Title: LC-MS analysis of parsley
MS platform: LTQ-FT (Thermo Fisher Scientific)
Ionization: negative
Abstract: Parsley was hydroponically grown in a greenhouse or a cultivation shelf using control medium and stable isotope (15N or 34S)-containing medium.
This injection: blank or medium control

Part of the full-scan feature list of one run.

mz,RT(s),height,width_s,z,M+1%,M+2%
519.3382,5335,9.9e2,35,-,-,-
749.4307,5335,8.6e2,33,-,-,-
1088.7971,5338,1.7e3,14,-,-,-
494.1235,5338,1.6e3,11,-,-,-
299.2592,5338,1.2e3,30,-,-,-
794.4773,5338,9.8e2,22,-,-,-
456.2629,5338,9.3e2,88,-,-,-
263.2104,5338,9.1e2,68,-,-,-
519.3402,5338,7.4e2,22,-,-,-
670.7162,5341,9.9e2,115,-,-,-
425.2397,5341,9.7e2,118,-,-,-
513.2371,5341,8.5e2,64,-,-,-
552.7573,5344,2.4e3,27,-,-,-
1105.4913,5344,2.0e3,27,-,-,-
789.6435,5344,1.9e3,22,-,-,-
600.3419,5344,1.0e3,30,-,-,-
395.2387,5344,9.9e2,133,-,-,-
232.9245,5344,9.1e2,48,-,-,-
358.2499,5344,9.1e2,84,-,-,-
470.2160,5344,8.5e2,38,-,-,-
527.0771,5344,7.2e2,27,-,-,-
552.7419,5346,2.4e3,27,-,-,-
502.4983,5346,1.0e3,27,-,-,-
330.9796,5346,8.0e2,54,-,-,-
475.2134,5352,8.7e2,27,-,-,-
339.2361,5354,2.0e3,32,-,-,-
747.8719,5354,1.0e3,45,-,-,-
502.4768,5357,1.3e3,56,-,-,-
345.4528,5357,9.7e2,10,-,-,-
425.1737,5357,9.3e2,34,-,-,-
251.0713,5359,1.5e3,56,-,-,-
921.2118,5359,1.5e3,13,-,-,-
394.8130,5359,1.1e3,80,-,-,-
425.1843,5359,1.1e3,35,-,-,-
404.2551,5359,8.7e2,66,-,-,-
280.9827,5359,7.8e2,53,-,-,-
327.6651,5359,7.2e2,31,-,-,-
854.4883,5362,2.1e3,13,-,-,-
479.8526,5362,1.7e3,610,-,-,-
532.1303,5362,1.3e3,50,-,-,-
375.2568,5362,1.1e3,29,-,-,-
960.9711,5362,1.1e3,37,-,-,-
451.2915,5362,9.7e2,50,-,-,-
559.8887,5365,1.1e3,349,-,-,-
450.9796,5365,9.8e2,39,-,-,-
563.5433,5365,8.1e2,65,-,-,-
326.1875,5365,7.6e2,62,-,-,-
614.1574,5367,2.6e3,37,-,-,-
502.4914,5367,1.3e3,34,-,-,-
957.1341,5367,1.2e3,534,-,-,-
745.5469,5367,9.6e2,88,-,-,-
678.5524,5367,8.7e2,13,-,-,-
570.1037,5367,7.6e2,53,-,-,-
345.4657,5370,1.1e3,16,-,-,-
958.4118,5370,1.0e3,24,-,-,-
520.0899,5370,9.3e2,77,-,-,-
565.6103,5370,9.3e2,26,-,-,-
347.2438,5370,9.3e2,32,-,-,-
371.2259,5370,8.2e2,72,-,-,-
325.1396,5373,1.3e3,26,-,-,-
431.2414,5373,1.2e3,18,-,-,-
460.6141,5373,1.0e3,32,-,-,-
375.2931,5373,9.8e2,23,-,-,-
482.8586,5373,9.3e2,80,-,-,-
944.9393,5373,7.9e2,26,-,-,-
1381.7906,5375,2.6e3,39,-,-,-
614.1362,5375,2.3e3,16,-,-,-
690.8995,5375,2.2e3,16,-,-,-
552.7240,5375,2.0e3,37,-,-,-
516.2347,5375,1.1e3,18,-,-,-
644.9600,5375,1.0e3,61,-,-,-
481.3512,5375,9.7e2,123,-,-,-
563.2492,5375,8.7e2,26,-,-,-
454.2741,5378,2.0e3,23,-,-,-
368.4946,5378,1.3e3,64,-,-,-
516.8521,5378,1.2e3,659,-,-,-
449.3821,5378,9.3e2,88,-,-,-
315.2540,5378,8.6e2,72,-,-,-
510.4957,5378,8.1e2,29,-,-,-
225.0619,5378,7.3e2,75,-,-,-
611.9556,5381,1.1e3,210,-,-,-
449.3119,5381,1.0e3,18,-,-,-
481.9962,5381,1.0e3,110,-,-,-
450.2256,5381,9.4e2,55,-,-,-
251.0711,5381,9.3e2,37,-,-,-
481.2443,5381,8.7e2,32,-,-,-
963.5447,5381,7.9e2,40,-,-,-
1106.4611,5383,1.4e3,18,-,-,-
393.2230,5383,1.1e3,72,-,-,-
280.9830,5383,7.8e2,29,-,-,-
620.1806,5385,9.8e2,43,-,-,-
398.2567,5385,7.3e2,18,-,-,-
552.7627,5388,1.6e3,16,-,-,-
330.9798,5388,1.1e3,18,-,-,-
297.8223,5388,8.4e2,58,-,-,-
467.2320,5391,1.7e3,142,-,-,-
271.2277,5391,1.5e3,40,-,-,-
454.2740,5391,1.4e3,27,-,-,-
573.3236,5391,1.1e3,48,-,-,-
616.8528,5391,7.6e2,21,-,-,-
368.5029,5394,1.2e3,26,-,-,-
449.3123,5396,1.4e3,16,-,-,-
329.2330,5396,8.4e2,74,-,-,-
475.2133,5396,8.1e2,35,-,-,-
518.2176,5399,1.1e3,30,-,-,-
232.9244,5399,9.2e2,66,-,-,-
276.3768,5399,8.3e2,27,-,-,-
394.8250,5399,7.7e2,26,-,-,-
552.7685,5402,2.4e3,16,-,-,-
435.2418,5402,2.0e3,219,-,-,-
232.9245,5402,1.1e3,73,-,-,-
461.2342,5402,1.1e3,166,-,-,-
505.3752,5402,1.0e3,38,-,-,-
614.1998,5402,1.0e3,24,-,-,-
602.1702,5402,9.1e2,35,-,-,-
297.2433,5402,8.2e2,62,-,-,-
921.2450,5404,1.5e3,59,-,-,-
345.4750,5404,1.4e3,38,-,-,-
799.5330,5407,1.3e3,30,-,-,-
1106.4094,5407,1.1e3,19,-,-,-
474.9632,5407,1.1e3,43,-,-,-
1089.8031,5407,7.2e2,27,-,-,-
787.4473,5410,1.5e3,66,-,-,-
285.0285,5410,9.2e2,43,-,-,-
676.6033,5410,8.7e2,32,-,-,-
482.3195,5410,8.3e2,27,-,-,-
921.2276,5412,1.5e3,30,-,-,-
380.9764,5412,1.4e3,59,-,-,-
704.5672,5412,1.1e3,102,-,-,-
480.1730,5412,1.1e3,123,-,-,-
392.2916,5412,9.3e2,171,-,-,-
521.2209,5412,8.6e2,40,-,-,-
518.5911,5415,1.4e3,775,-,-,-
678.5515,5415,9.1e2,32,-,-,-
439.2730,5418,1.4e3,142,-,-,-
532.1299,5418,9.9e2,43,-,-,-
800.5356,5418,7.9e2,40,-,-,-
408.2680,5418,7.4e2,75,-,-,-
413.2307,5421,1.6e3,14,-,-,-
368.5048,5421,1.2e3,35,-,-,-
370.8685,5421,8.1e2,83,-,-,-
310.9019,5421,7.5e2,43,-,-,-
552.7564,5423,2.5e3,49,-,-,-
522.9643,5423,1.8e3,35,-,-,-
271.2277,5423,1.6e3,40,-,-,-
944.9403,5423,1.1e3,113,-,-,-
375.2934,5423,1.1e3,229,-,-,-
375.2570,5423,9.5e2,22,-,-,-
1105.4566,5426,2.2e3,35,-,-,-
690.9029,5426,1.7e3,30,-,-,-
1118.8835,5426,1.3e3,115,-,-,-
368.4887,5426,1.3e3,22,-,-,-
520.0913,5426,1.1e3,59,-,-,-
519.3392,5426,1.1e3,96,-,-,-
345.4580,5426,9.2e2,24,-,-,-
460.6135,5426,8.2e2,24,-,-,-
339.2360,5429,1.8e3,72,-,-,-
460.6329,5429,9.6e2,22,-,-,-
521.4743,5429,9.4e2,51,-,-,-
552.7263,5431,1.2e3,49,-,-,-
395.2387,5431,1.1e3,59,-,-,-
408.2681,5431,1.0e3,94,-,-,-
1035.8396,5431,9.2e2,14,-,-,-
404.2550,5431,8.4e2,19,-,-,-
505.2140,5431,7.9e2,30,-,-,-
310.9021,5431,7.8e2,16,-,-,-
1165.9894,5434,1.2e3,57,-,-,-
745.5454,5434,1.0e3,27,-,-,-
749.4302,5434,9.9e2,51,-,-,-
257.2124,5434,9.6e2,43,-,-,-
315.2539,5434,9.3e2,24,-,-,-
564.1338,5434,8.0e2,54,-,-,-
263.2144,5434,7.9e2,54,-,-,-
290.9291,5434,7.8e2,22,-,-,-
331.2488,5437,2.5e3,72,1,27,-
368.5058,5437,1.7e3,24,-,-,-
325.1520,5437,1.4e3,70,-,-,-
450.4138,5437,9.0e2,40,-,-,-
538.0949,5437,8.8e2,16,-,-,-
251.2553,5437,8.4e2,40,-,-,-
325.1429,5439,1.2e3,19,-,-,-
536.0975,5439,8.2e2,22,-,-,-
678.5536,5442,1.1e3,19,-,-,-
444.9727,5442,1.1e3,62,-,-,-
559.4527,5442,7.5e2,11,-,-,-
789.6417,5445,2.4e3,80,-,-,-
1381.8466,5445,2.1e3,73,-,-,-
313.2383,5445,1.7e3,137,-,-,-
1106.3462,5445,1.3e3,22,-,-,-
251.0712,5445,1.1e3,16,-,-,-
510.4969,5445,7.9e2,22,-,-,-
311.2227,5445,7.8e2,70,-,-,-
460.6240,5445,7.7e2,43,-,-,-
544.2792,5447,8.5e2,27,-,-,-
339.1997,5447,7.8e2,35,-,-,-
502.5063,5450,1.8e3,38,-,-,-
521.2214,5450,1.3e3,22,-,-,-
408.2866,5450,1.1e3,62,-,-,-
559.0176,5450,7.4e2,24,-,-,-
345.4716,5453,1.5e3,75,-,-,-
